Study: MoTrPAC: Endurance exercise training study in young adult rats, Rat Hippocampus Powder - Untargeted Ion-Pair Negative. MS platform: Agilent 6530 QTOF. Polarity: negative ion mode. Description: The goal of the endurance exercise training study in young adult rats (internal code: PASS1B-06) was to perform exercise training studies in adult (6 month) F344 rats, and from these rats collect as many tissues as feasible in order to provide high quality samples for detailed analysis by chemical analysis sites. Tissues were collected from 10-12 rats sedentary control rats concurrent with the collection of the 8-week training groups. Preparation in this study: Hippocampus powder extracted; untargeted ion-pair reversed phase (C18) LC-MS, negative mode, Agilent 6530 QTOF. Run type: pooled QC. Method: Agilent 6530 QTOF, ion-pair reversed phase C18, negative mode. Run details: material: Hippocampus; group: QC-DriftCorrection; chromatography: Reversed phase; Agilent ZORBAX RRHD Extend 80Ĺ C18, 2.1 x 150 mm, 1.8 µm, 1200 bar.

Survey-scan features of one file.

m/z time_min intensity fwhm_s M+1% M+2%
696.012 7.19 7.7e2 7 - -
1013.635 7.19 7.3e2 6 - -
468.129 7.20 1.3e3 9 - -
603.050 7.20 1.3e3 10 - -
809.153 7.20 1.1e3 7 - -
196.896 7.20 8.3e2 5 - -
720.057 7.22 3.4e3 10 - -
576.031 7.22 2.6e3 9 - -
1012.632 7.22 2.0e3 8 121 -
954.614 7.22 1.7e3 8 80 -
820.091 7.22 1.4e3 9 43 -
1064.627 7.22 1.3e3 8 110 -
766.086 7.22 1.2e3 10 - -
1086.139 7.22 1.1e3 8 - -
778.036 7.22 9.2e2 8 - -
772.099 7.22 8.9e2 11 - -
408.014 7.22 8.6e2 5 - -
815.142 7.22 8.0e2 4 - -
727.100 7.22 7.2e2 8 - -
962.595 7.22 6.9e2 6 - -
1113.611 7.22 6.6e2 5 - -
720.051 7.24 2.7e3 10 - -
722.058 7.24 1.5e3 10 - -
601.079 7.24 1.2e3 4 - -
856.102 7.24 1.2e3 9 - -
1023.623 7.24 1.1e3 8 - -
1075.615 7.24 7.7e2 8 - -
1073.113 7.24 7.6e2 7 - -
800.025 7.25 1.2e3 9 - -
721.045 7.25 7.8e2 6 - -
674.337 7.25 7.2e2 5 - -
902.087 7.25 6.7e2 10 - -
61.990 7.27 2.1e3 14 - -
952.136 7.27 1.6e3 8 38 -
726.041 7.27 1.5e3 12 - -
842.074 7.27 1.0e3 10 - -
880.032 7.27 9.8e2 11 - -
831.136 7.27 8.4e2 7 - -
1127.093 7.29 1.7e3 6 - -
1029.113 7.29 1.6e3 5 35 -
1105.110 7.29 1.6e3 7 45 -
1064.072 7.29 1.0e3 12 - -
966.092 7.29 7.0e2 14 - -
692.113 7.30 1.6e3 8 45 -
1023.100 7.30 1.5e3 6 - -
119.947 7.30 9.0e2 14 - -
1042.083 7.30 8.9e2 10 - -
322.044 7.32 1.5e3 11 - -
358.949 7.32 9.4e2 10 - -
990.128 7.32 7.4e2 6 - -
960.077 7.32 7.4e2 8 - -
689.050 7.32 7.3e2 7 - -
629.128 7.32 7.0e2 5 - -
604.056 7.34 1.8e3 8 - -
927.106 7.34 1.3e3 5 40 -
502.015 7.34 8.2e2 8 - -
566.108 7.35 9.9e2 8 - -
905.125 7.35 9.8e2 4 - -
949.089 7.35 9.5e2 6 - -
96.970 7.35 7.1e2 9 - -
519.052 7.37 1.5e3 8 - -
667.079 7.37 1.4e3 7 - -
259.022 7.37 1.2e3 16 - -
541.045 7.37 1.2e3 4 - -
864.084 7.37 1.0e3 4 - -
508.036 7.37 8.0e2 7 - -
886.066 7.39 7.7e2 7 - -
171.987 7.42 7.3e2 8 - -
624.973 7.47 7.9e2 9 - -
606.990 7.49 1.1e3 4 - -
726.958 7.49 7.3e2 9 - -
87.009 7.49 6.7e2 11 - -
1024.008 7.52 3.4e3 6 28 -
481.002 7.52 2.0e3 6 - -
103.004 7.52 1.6e3 9 - -
350.109 7.52 1.0e3 7 - -
874.949 7.52 6.6e2 9 - -
580.129 7.54 1.4e3 6 - -
602.108 7.54 9.6e2 6 - -
852.970 7.54 8.4e2 5 - -
710.985 7.54 7.2e2 15 - -
229.012 7.55 1.8e3 11 - -
281.082 7.55 1.2e3 10 - -
733.002 7.55 9.6e2 7 - -
550.114 7.57 9.5e2 4 - -
578.998 7.57 7.4e2 22 - -
132.923 7.60 9.7e2 24 - -
572.988 7.60 9.2e2 12 - -
511.022 7.60 7.4e2 6 - -
955.969 7.62 1.1e3 19 - -
374.992 7.62 7.1e2 7 - -
469.027 7.62 6.9e2 9 - -
116.929 7.64 2.1e3 12 - -
587.003 7.64 1.1e3 11 - -
59.015 7.64 1.1e3 13 - -
1038.931 7.64 7.3e2 9 - -
115.920 7.64 7.1e2 9 - -
130.944 7.65 3.1e3 12 - -
119.947 7.65 6.7e2 8 - -
214.182 7.67 1.5e3 15 - -
